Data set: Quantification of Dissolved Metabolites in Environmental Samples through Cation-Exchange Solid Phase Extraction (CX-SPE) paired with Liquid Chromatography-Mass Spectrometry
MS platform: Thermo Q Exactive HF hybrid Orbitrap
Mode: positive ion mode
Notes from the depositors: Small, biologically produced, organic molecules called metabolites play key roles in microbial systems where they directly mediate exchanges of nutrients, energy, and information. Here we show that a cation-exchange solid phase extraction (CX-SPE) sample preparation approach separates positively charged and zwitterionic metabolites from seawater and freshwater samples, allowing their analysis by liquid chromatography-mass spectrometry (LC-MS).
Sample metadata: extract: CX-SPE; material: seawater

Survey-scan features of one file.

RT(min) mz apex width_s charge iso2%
11.34 353.056 1.7e6 19 1 2
11.34 375.038 3.4e5 20 1 -
11.35 397.020 1.3e5 21 1 -
11.50 106.050 3.3e5 14 - -
11.51 60.058 4.5e5 18 - -
11.58 62.061 3.3e5 366 - -
11.65 146.092 1.0e6 11 1 -
11.73 90.056 1.9e5 12 - -
11.74 148.061 1.8e5 17 - -
11.82 132.077 1.3e5 11 - -
11.84 87.092 3.6e5 5 - -
11.99 60.058 4.6e5 24 - -
12.00 87.092 5.0e5 3 - -
12.00 111.092 2.0e5 5 - -
12.08 179.035 1.5e5 299 - -
12.23 60.058 4.7e5 16 - -
12.46 87.092 1.0e6 4 - -
12.46 73.077 7.6e5 5 - -
12.46 111.092 3.0e5 5 - -
12.46 85.077 2.0e5 5 - -
12.46 102.067 1.5e5 4 - -
12.67 377.146 1.5e6 11 - -
12.67 372.191 1.0e6 11 - -
12.67 376.142 2.0e5 12 - -
12.67 399.128 1.7e5 13 - -
12.67 371.187 1.4e5 10 - -
12.72 60.058 5.0e5 18 - -
12.72 189.005 3.2e5 13 1 -
12.72 173.031 2.6e5 13 - -
12.72 167.023 2.0e5 12 - -
13.20 60.058 4.9e5 24 - -
13.21 88.076 1.5e5 73 - -
13.35 60.045 1.1e6 107 - -
13.35 62.982 3.6e5 256 - -
13.61 102.092 1.3e5 6 - -
13.72 87.092 3.8e5 4 - -
13.77 60.058 4.6e5 8 - -
13.79 102.092 1.6e5 21 1 -
13.79 88.076 1.5e5 83 - -
13.82 168.946 2.0e5 109 - -
13.94 234.918 2.7e5 106 - -
14.05 60.058 4.6e5 15 - -
14.07 102.092 1.4e5 8 1 -
14.09 144.928 2.5e5 111 - -
14.10 128.954 2.3e6 112 - -
14.10 274.910 1.4e5 86 - -
14.12 60.058 4.6e5 27 - -
14.17 97.992 1.3e5 244 - -
14.26 268.947 1.9e5 13 1 -
14.28 246.965 3.6e5 12 1 4
14.28 319.107 2.8e5 14 1 5
14.28 287.991 1.4e5 14 1 -
14.58 156.949 1.5e5 15 - -
14.72 60.058 4.9e5 15 - -
14.72 62.061 3.0e5 195 - -
14.74 204.913 1.9e5 23 - -
14.75 284.870 2.3e5 34 - -
14.75 117.114 2.3e5 354 1 -
14.77 354.027 1.5e5 44 - -
14.80 262.888 8.3e5 20 - -
14.80 382.837 3.4e5 19 - -
14.80 502.787 1.3e5 18 - -
14.82 142.939 8.4e5 31 - -
14.84 60.058 5.6e5 8 - -
14.84 137.983 1.9e5 14 - -
14.85 60.045 1.5e6 138 - -
14.85 215.081 1.1e6 9 - -
14.87 114.092 1.6e5 56 - -
14.87 183.965 1.4e5 25 - -
14.87 257.933 1.3e5 16 - -
14.87 220.916 1.3e5 23 - -
14.90 270.148 1.9e6 19 1 6
15.05 164.921 8.7e5 101 - -
15.06 306.852 1.3e5 32 - -
15.15 204.913 2.4e5 395 - -
15.15 102.092 1.8e5 50 1 -
15.21 88.076 1.4e5 169 - -
15.23 60.058 5.0e5 16 - -
15.33 60.058 4.7e5 4 - -
15.44 60.058 4.9e5 14 - -
15.78 60.058 5.1e5 20 - -
15.82 87.092 2.2e5 4 - -
15.96 114.092 1.7e5 92 - -
16.00 60.058 4.9e5 8 - -
16.01 100.076 1.9e5 295 - -
16.21 60.058 5.3e5 19 - -
16.55 60.058 5.3e5 17 - -
16.75 60.058 5.4e5 15 - -
17.16 100.076 1.6e5 38 - -
17.31 60.058 5.6e5 62 1 -
18.20 60.058 5.6e5 27 - -
18.63 100.076 1.8e5 65 - -
18.71 60.058 5.7e5 31 - -
18.72 60.064 1.8e6 852 - -
19.28 117.114 2.4e5 164 1 -
19.30 87.092 5.2e5 3 - -
19.38 100.076 1.9e5 83 - -
19.56 60.058 5.7e5 68 - -
19.69 179.035 1.8e5 253 - -
19.84 117.114 1.8e5 103 - -
